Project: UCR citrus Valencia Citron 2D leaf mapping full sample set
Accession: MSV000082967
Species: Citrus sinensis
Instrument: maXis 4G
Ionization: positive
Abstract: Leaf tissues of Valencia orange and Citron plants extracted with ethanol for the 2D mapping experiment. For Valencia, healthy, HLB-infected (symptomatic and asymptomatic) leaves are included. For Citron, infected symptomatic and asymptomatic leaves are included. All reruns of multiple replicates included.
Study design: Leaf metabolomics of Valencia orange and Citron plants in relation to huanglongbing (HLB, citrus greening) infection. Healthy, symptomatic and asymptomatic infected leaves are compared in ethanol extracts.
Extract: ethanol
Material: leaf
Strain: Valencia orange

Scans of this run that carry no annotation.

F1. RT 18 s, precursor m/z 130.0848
  84.079, 28
  85.078, 1
  112.070, 1
  130.084, 100

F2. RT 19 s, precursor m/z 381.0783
  109.022, 4
  110.976, 6
  176.071, 5
  206.071, 7
  285.017, 7
  291.056, 4
  309.084, 4
  324.994, 5
  327.039, 5
  381.080, 100

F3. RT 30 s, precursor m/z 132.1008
  86.095, 100
  108.987, 19
  117.052, 6
  132.098, 67

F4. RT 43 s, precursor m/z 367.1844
  130.055, 12
  160.075, 76
  202.967, 10
  221.115, 8
  235.030, 9
  253.054, 10
  322.122, 36
  323.136, 18
  351.026, 10
  367.185, 100

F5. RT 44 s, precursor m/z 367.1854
  132.045, 3
  158.929, 7
  160.075, 26
  196.033, 5
  231.055, 6
  236.847, 5
  282.968, 6
  365.099, 4
  367.189, 100

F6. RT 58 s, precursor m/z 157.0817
  78.997, 9
  124.007, 20
  124.980, 17
  125.002, 23
  133.977, 11
  134.987, 7
  139.957, 5
  141.089, 8
  157.084, 100

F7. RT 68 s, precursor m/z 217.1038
  105.033, 8
  118.004, 6
  120.083, 6
  143.999, 5
  153.001, 4
  158.993, 6
  169.124, 5
  175.026, 4
  176.974, 4
  217.105, 100

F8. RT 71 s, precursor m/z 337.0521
  160.972, 10
  179.081, 9
  190.091, 8
  211.066, 5
  237.080, 6
  335.028, 11
  337.054, 100

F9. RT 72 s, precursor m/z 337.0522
  101.053, 11
  158.975, 8
  177.054, 8
  215.015, 10
  236.055, 11
  246.868, 9
  293.902, 8
  296.060, 10
  319.035, 12
  337.053, 100

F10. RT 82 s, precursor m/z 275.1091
  83.054, 8
  85.065, 10
  144.092, 8
  166.986, 6
  177.024, 9
  190.109, 12
  221.007, 7
  266.996, 6
  273.162, 8
  275.109, 100

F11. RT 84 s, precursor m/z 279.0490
  105.032, 100
  129.106, 7
  147.039, 11
  177.052, 41
  178.061, 14
  207.059, 7
  229.098, 7
  266.156, 9
  268.012, 9
  275.115, 7

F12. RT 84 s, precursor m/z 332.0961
  84.957, 9
  101.024, 8
  105.032, 100
  118.944, 9
  122.030, 9
  129.014, 18
  149.059, 12
  149.079, 8
  152.096, 8
  241.069, 9

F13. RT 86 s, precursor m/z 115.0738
  74.934, 2
  90.949, 5
  97.063, 49
  115.074, 100

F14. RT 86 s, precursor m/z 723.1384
  145.029, 10
  177.053, 44
  199.039, 30
  233.029, 31
  291.086, 10
  337.050, 25
  409.072, 100
  410.082, 41
  411.074, 10
  460.195, 10

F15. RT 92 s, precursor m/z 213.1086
  104.033, 4
  116.983, 6
  132.955, 10
  146.981, 4
  151.094, 10
  169.042, 10
  195.127, 7
  207.987, 9
  213.110, 100

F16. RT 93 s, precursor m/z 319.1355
  105.031, 9
  148.069, 13
  205.126, 8
  255.071, 7
  258.157, 9
  261.060, 10
  261.136, 10
  284.166, 12
  317.172, 7
  319.134, 100

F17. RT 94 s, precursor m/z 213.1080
  81.032, 3
  135.114, 2
  155.084, 4
  177.085, 4
  213.107, 100

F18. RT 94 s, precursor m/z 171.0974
  95.050, 11
  130.008, 7
  148.015, 10
  149.066, 10
  171.098, 100

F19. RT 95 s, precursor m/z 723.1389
  145.028, 12
  177.055, 66
  178.063, 11
  199.037, 19
  233.028, 38
  323.223, 10
  337.052, 19
  409.074, 100
  410.075, 33
  493.086, 11

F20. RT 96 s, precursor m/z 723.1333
  145.028, 17
  163.038, 11
  177.053, 45
  181.018, 12
  195.092, 10
  199.035, 15
  233.030, 31
  337.050, 49
  409.073, 100
  410.077, 24

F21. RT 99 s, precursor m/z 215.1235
  99.067, 3
  140.075, 3
  203.073, 2
  215.124, 100

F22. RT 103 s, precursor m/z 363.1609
  85.027, 6
  177.054, 8
  195.025, 9
  225.062, 7
  226.128, 10
  305.162, 7
  306.179, 7
  309.182, 8
  346.253, 6
  363.161, 100

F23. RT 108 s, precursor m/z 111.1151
  87.003, 5
  96.008, 13
  97.010, 10
  111.115, 100

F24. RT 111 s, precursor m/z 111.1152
  82.068, 8
  87.001, 19
  88.003, 10
  96.006, 7
  111.116, 100

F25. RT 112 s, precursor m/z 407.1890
  145.029, 10
  199.034, 13
  217.057, 9
  243.070, 9
  290.196, 13
  297.091, 8
  332.654, 11
  357.666, 9
  376.997, 8
  407.185, 100

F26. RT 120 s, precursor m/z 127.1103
  83.087, 3
  84.959, 3
  85.073, 3
  104.021, 3
  107.081, 3
  109.099, 68
  111.112, 7
  120.981, 3
  127.111, 100

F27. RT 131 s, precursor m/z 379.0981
  105.029, 12
  131.041, 9
  175.035, 9
  181.095, 19
  242.041, 11
  271.045, 9
  313.026, 15
  335.113, 27
  377.210, 22
  379.101, 100

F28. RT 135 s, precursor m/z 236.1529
  112.988, 8
  133.102, 6
  145.068, 8
  164.094, 9
  173.101, 100
  176.845, 8
  179.032, 13
  201.083, 22
  219.087, 12
  236.155, 7

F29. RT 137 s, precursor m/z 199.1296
  124.114, 14
  157.996, 7
  171.969, 12
  199.132, 100

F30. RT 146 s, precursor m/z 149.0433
  107.088, 8
  133.011, 13
  134.995, 6
  147.031, 7
  149.041, 100

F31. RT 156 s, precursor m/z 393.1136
  88.038, 5
  171.051, 10
  179.065, 3
  249.046, 4
  342.089, 4
  349.108, 12
  349.131, 13
  349.211, 4
  391.233, 12
  393.116, 100

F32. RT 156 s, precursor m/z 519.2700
  93.068, 15
  105.015, 11
  121.099, 53
  122.107, 16
  131.173, 14
  146.059, 17
  160.075, 42
  161.077, 25
  191.105, 18
  519.267, 100

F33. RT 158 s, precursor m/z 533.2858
  79.052, 2
  121.100, 3
  148.046, 2
  160.073, 11
  161.079, 2
  177.055, 12
  178.055, 3
  299.113, 2
  369.127, 2
  533.286, 100

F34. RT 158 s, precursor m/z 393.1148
  125.096, 8
  247.131, 9
  292.111, 8
  309.031, 9
  349.120, 11
  353.651, 8
  377.222, 8
  391.145, 10
  391.233, 10
  393.113, 100

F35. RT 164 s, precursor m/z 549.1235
  177.046, 15
  313.065, 20
  314.084, 19
  325.066, 17
  327.092, 13
  328.058, 24
  343.077, 100
  344.088, 18
  367.078, 18
  549.130, 61

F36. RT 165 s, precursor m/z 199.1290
  107.068, 5
  121.090, 9
  128.956, 14
  134.987, 9
  181.112, 7
  199.130, 100

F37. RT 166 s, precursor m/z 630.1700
  85.027, 23
  153.014, 20
  177.051, 22
  303.085, 100
  331.094, 14
  359.045, 17
  377.057, 14
  465.134, 18
  476.117, 29
  630.169, 27

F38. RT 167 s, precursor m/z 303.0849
  111.006, 8
  133.068, 8
  145.032, 9
  149.055, 8
  151.042, 10
  153.016, 73
  177.052, 31
  219.060, 9
  255.023, 9
  303.085, 100

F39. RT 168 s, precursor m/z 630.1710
  153.015, 25
  301.070, 20
  303.083, 100
  304.086, 21
  331.101, 18
  359.045, 18
  377.059, 20
  465.137, 16
  476.115, 24
  630.169, 24

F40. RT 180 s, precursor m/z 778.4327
  170.059, 10
  309.198, 10
  334.183, 18
  339.230, 16
  417.037, 10
  459.195, 12
  463.200, 12
  497.190, 10
  775.165, 10
  778.434, 100

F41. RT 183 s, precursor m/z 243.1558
  163.074, 10
  169.126, 15
  187.021, 9
  225.151, 8
  241.032, 8
  241.141, 12
  243.155, 100

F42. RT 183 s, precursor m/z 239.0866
  87.076, 15
  99.043, 16
  124.066, 23
  131.079, 18
  174.875, 13
  176.184, 14
  198.081, 13
  221.182, 21
  231.114, 32
  239.087, 100

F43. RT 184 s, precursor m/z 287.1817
  115.075, 2
  117.087, 2
  123.056, 1
  131.080, 1
  177.057, 2
  255.086, 1
  271.153, 1
  277.125, 2
  285.170, 1
  287.182, 100

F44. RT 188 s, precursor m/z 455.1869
  121.100, 3
  145.048, 5
  185.007, 3
  333.104, 3
  351.115, 4
  369.150, 45
  370.152, 17
  423.798, 4
  453.169, 4
  455.189, 100

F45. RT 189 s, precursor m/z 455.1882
  289.125, 7
  300.105, 7
  335.067, 7
  369.149, 22
  370.160, 8
  375.087, 8
  415.255, 7
  432.922, 7
  434.677, 7
  455.185, 100

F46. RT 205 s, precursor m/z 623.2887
  81.029, 8
  91.052, 8
  107.083, 9
  127.037, 7
  134.049, 8
  171.119, 14
  236.077, 13
  281.172, 100
  282.170, 13
  283.177, 8

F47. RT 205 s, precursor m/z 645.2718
  145.029, 7
  145.049, 5
  177.053, 15
  259.074, 6
  347.063, 5
  347.104, 5
  419.798, 7
  483.225, 11
  498.085, 5
  645.275, 100

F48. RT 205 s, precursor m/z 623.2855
  149.059, 15
  200.030, 10
  223.062, 10
  269.115, 9
  269.152, 10
  281.173, 100
  282.180, 17
  283.159, 10
  410.104, 10
  462.254, 12

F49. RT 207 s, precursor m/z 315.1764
  105.034, 13
  149.062, 12
  177.054, 6
  195.022, 9
  247.068, 11
  269.106, 11
  282.059, 6
  287.191, 6
  313.189, 9
  315.178, 100

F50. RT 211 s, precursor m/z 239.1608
  101.058, 11
  105.033, 11
  144.964, 7
  149.082, 8
  202.985, 7
  209.058, 9
  221.172, 7
  223.124, 10
  237.146, 7
  239.160, 100

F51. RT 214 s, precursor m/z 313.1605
  83.083, 13
  105.035, 14
  149.059, 12
  215.222, 13
  219.018, 9
  231.075, 12
  255.047, 11
  256.164, 18
  282.051, 13
  313.163, 100

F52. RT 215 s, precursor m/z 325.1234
  177.052, 4
  193.119, 4
  197.107, 5
  201.013, 5
  239.010, 5
  250.094, 7
  286.072, 5
  313.157, 4
  323.144, 12
  325.125, 100

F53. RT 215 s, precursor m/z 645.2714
  191.090, 11
  197.046, 16
  321.156, 17
  367.129, 12
  367.179, 15
  372.122, 13
  376.670, 12
  410.117, 12
  483.199, 11
  645.276, 100

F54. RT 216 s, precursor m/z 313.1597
  105.031, 9
  207.007, 6
  230.873, 7
  253.137, 6
  290.966, 10
  311.181, 5
  313.162, 100

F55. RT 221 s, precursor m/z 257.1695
  81.068, 20
  105.031, 8
  109.102, 10
  228.140, 10
  257.172, 100

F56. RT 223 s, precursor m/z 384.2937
  105.033, 27
  117.088, 44
  155.109, 45
  251.188, 100
  252.145, 36
  255.170, 44
  297.042, 32
  311.232, 29
  367.275, 77
  382.301, 50

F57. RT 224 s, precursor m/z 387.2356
  145.133, 2
  154.059, 2
  175.126, 2
  207.101, 2
  294.944, 4
  301.070, 2
  330.200, 2
  385.220, 2
  385.252, 2
  387.233, 100

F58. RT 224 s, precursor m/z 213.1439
  108.089, 6
  131.102, 9
  168.067, 10
  178.032, 12
  179.074, 12
  179.138, 5
  182.092, 8
  213.144, 100

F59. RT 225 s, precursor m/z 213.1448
  139.045, 6
  155.981, 4
  161.100, 5
  172.990, 8
  187.164, 11
  210.958, 6
  213.143, 100

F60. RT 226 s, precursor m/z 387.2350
  117.033, 2
  132.991, 2
  149.056, 3
  149.091, 3
  165.128, 2
  275.196, 2
  316.110, 2
  338.145, 2
  343.043, 2
  387.235, 100

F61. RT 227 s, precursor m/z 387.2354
  147.082, 4
  164.108, 3
  173.051, 3
  177.055, 4
  189.158, 4
  247.170, 3
  272.100, 3
  275.198, 4
  305.188, 4
  387.234, 100

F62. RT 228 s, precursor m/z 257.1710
  131.000, 3
  147.027, 4
  159.069, 4
  184.044, 3
  211.116, 4
  214.118, 4
  221.103, 5
  250.095, 4
  255.153, 11
  257.171, 100

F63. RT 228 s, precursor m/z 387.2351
  171.980, 5
  219.056, 6
  241.103, 8
  268.994, 5
  273.017, 10
  344.971, 6
  367.694, 9
  385.283, 6
  385.682, 8
  387.234, 100

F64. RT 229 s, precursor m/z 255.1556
  136.929, 5
  197.152, 3
  197.953, 6
  212.987, 4
  240.109, 6
  255.155, 100

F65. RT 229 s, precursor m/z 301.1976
  111.120, 9
  150.945, 7
  151.078, 8
  156.059, 11
  192.999, 9
  196.989, 5
  218.975, 11
  221.149, 11
  254.092, 9
  301.198, 100

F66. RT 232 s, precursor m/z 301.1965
  125.096, 8
  156.127, 5
  211.170, 9
  259.043, 6
  301.196, 100

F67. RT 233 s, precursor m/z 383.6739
  133.102, 6
  147.018, 6
  173.149, 6
  190.989, 7
  223.985, 7
  247.993, 6
  368.676, 10
  374.676, 19
  375.173, 8
  383.674, 100

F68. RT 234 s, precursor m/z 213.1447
  193.934, 4
  213.143, 100

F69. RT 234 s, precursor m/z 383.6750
  213.058, 5
  215.057, 4
  217.096, 4
  250.092, 7
  346.054, 4
  346.129, 7
  368.671, 19
  374.672, 6
  375.672, 4
  383.674, 100

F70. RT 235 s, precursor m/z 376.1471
  106.961, 4
  130.046, 10
  130.061, 14
  131.053, 5
  166.025, 6
  235.098, 5
  260.001, 5
  267.059, 4
  349.113, 7
  376.149, 100

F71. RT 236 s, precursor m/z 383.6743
  130.061, 9
  170.983, 8
  172.097, 8
  265.115, 8
  298.163, 8
  361.187, 10
  367.675, 7
  371.677, 8
  374.670, 15
  383.676, 100

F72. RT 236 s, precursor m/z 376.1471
  130.062, 59
  137.135, 14
  249.086, 13
  273.102, 11
  274.100, 16
  275.032, 10
  275.147, 10
  345.066, 11
  374.156, 10
  376.147, 100

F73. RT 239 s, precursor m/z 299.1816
  99.086, 5
  159.020, 5
  159.113, 4
  163.072, 7
  172.949, 3
  191.033, 4
  201.164, 3
  207.135, 6
  286.044, 5
  299.181, 100

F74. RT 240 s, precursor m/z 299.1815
  140.996, 9
  181.162, 10
  196.965, 6
  207.127, 10
  222.965, 7
  250.947, 20
  259.078, 9
  299.184, 100

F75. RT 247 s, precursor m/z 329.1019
  125.080, 32
  136.053, 32
  245.040, 36
  263.034, 33
  283.056, 35
  284.073, 34
  299.053, 57
  314.073, 100
  316.054, 82
  326.085, 51

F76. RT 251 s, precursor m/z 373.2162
  213.098, 8
  287.901, 13
  291.078, 11
  292.910, 7
  297.187, 6
  313.199, 6
  371.238, 4
  373.215, 100

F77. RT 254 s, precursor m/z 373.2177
  149.007, 10
  158.999, 4
  221.108, 5
  244.097, 7
  252.100, 6
  303.224, 5
  325.093, 5
  325.125, 13
  333.118, 5
  373.214, 100

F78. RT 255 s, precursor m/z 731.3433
  91.050, 10
  305.164, 13
  325.123, 18
  407.195, 13
  427.116, 10
  465.933, 12
  478.191, 12
  501.918, 11
  592.061, 14
  731.345, 100

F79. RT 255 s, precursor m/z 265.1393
  127.073, 13
  133.057, 12
  135.097, 11
  176.009, 10
  219.021, 4
  225.014, 13
  242.045, 9
  265.138, 100

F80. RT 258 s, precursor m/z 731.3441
  244.096, 7
  256.163, 10
  268.025, 7
  369.114, 8
  373.155, 7
  520.912, 11
  543.783, 7
  570.298, 13
  728.314, 8
  731.343, 100

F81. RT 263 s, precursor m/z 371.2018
  134.989, 94
  142.973, 94
  202.932, 78
  231.061, 88
  237.085, 84
  284.124, 78
  314.072, 81
  325.131, 100
  359.009, 81
  369.221, 84

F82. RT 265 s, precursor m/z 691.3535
  99.044, 9
  152.992, 11
  159.075, 11
  177.129, 9
  229.144, 10
  232.995, 15
  269.173, 100
  271.041, 10
  287.141, 9
  592.986, 10

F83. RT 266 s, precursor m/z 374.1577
  237.086, 38
  252.097, 35
  293.124, 44
  314.075, 32
  325.122, 100
  333.124, 40
  345.930, 31
  371.243, 45
  371.682, 60
  372.244, 44

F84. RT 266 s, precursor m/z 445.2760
  177.053, 6
  196.870, 6
  209.075, 4
  277.177, 4
  302.863, 5
  306.965, 5
  343.062, 5
  346.172, 8
  438.145, 4
  445.281, 100

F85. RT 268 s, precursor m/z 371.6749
  181.009, 7
  194.099, 5
  276.123, 5
  285.141, 5
  314.084, 5
  341.079, 5
  343.077, 26
  344.095, 5
  349.665, 9
  371.673, 100

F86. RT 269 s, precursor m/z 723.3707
  306.144, 53
  401.118, 43
  585.298, 42
  610.330, 40
  638.327, 63
  664.345, 40
  682.350, 100
  683.327, 48
  704.395, 51
  705.390, 56

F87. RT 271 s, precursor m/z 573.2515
  343.135, 3
  345.156, 5
  371.181, 5
  372.174, 4
  387.081, 3
  391.972, 3
  413.934, 4
  455.546, 3
  570.303, 4
  573.251, 100

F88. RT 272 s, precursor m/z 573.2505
  136.012, 3
  203.181, 4
  269.162, 4
  271.121, 3
  343.133, 4
  363.016, 3
  382.147, 4
  455.336, 4
  565.136, 3
  573.251, 100

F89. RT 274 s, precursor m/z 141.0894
  79.054, 9
  81.069, 43
  82.079, 3
  82.947, 4
  109.039, 7
  109.064, 66
  125.960, 3
  127.027, 6
  131.031, 4
  141.090, 100

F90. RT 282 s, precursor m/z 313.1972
  85.944, 4
  99.042, 4
  149.059, 6
  201.158, 3
  239.037, 4
  264.071, 4
  265.022, 4
  286.896, 4
  311.196, 5
  313.197, 100

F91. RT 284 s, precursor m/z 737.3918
  121.065, 8
  458.324, 8
  471.330, 24
  633.378, 10
  651.397, 15
  652.391, 9
  693.405, 50
  694.402, 26
  703.995, 8
  737.397, 100

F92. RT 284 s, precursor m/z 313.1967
  105.025, 24
  120.993, 26
  149.055, 22
  170.083, 18
  197.054, 18
  254.058, 100
  257.049, 17
  265.047, 16
  282.056, 55
  300.063, 79

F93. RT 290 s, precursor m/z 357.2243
  84.995, 12
  161.990, 13
  201.864, 9
  210.895, 9
  244.106, 14
  256.230, 10
  261.089, 9
  301.033, 11
  315.042, 10
  357.222, 100

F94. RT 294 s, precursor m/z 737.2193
  241.214, 8
  299.054, 10
  335.075, 8
  365.093, 41
  366.107, 19
  395.107, 100
  396.114, 22
  397.113, 12
  446.030, 8
  609.117, 8

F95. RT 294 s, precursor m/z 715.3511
  283.109, 14
  300.060, 14
  367.079, 30
  368.081, 47
  369.082, 29
  473.037, 14
  483.202, 14
  521.184, 20
  713.352, 17
  715.354, 100

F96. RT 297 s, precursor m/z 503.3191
  218.120, 4
  255.167, 5
  279.016, 4
  297.128, 4
  374.147, 5
  383.997, 4
  411.259, 3
  501.302, 19
  501.341, 7
  503.318, 100

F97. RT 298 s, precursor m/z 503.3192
  116.106, 4
  127.034, 4
  249.075, 4
  262.027, 4
  287.153, 6
  313.965, 4
  406.063, 4
  500.375, 4
  501.299, 21
  503.317, 100

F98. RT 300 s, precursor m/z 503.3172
  185.130, 3
  315.156, 2
  318.938, 3
  363.314, 3
  418.951, 2
  427.065, 3
  497.162, 3
  501.293, 4
  501.346, 3
  503.318, 100

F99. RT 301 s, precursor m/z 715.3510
  165.061, 8
  186.049, 8
  261.212, 8
  285.094, 10
  344.905, 10
  366.655, 10
  437.953, 8
  462.370, 11
  553.300, 15
  715.350, 100

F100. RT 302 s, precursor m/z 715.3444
  210.014, 10
  219.082, 9
  251.007, 14
  259.146, 13
  347.109, 14
  513.186, 12
  553.303, 11
  578.348, 10
  634.053, 11
  715.355, 100
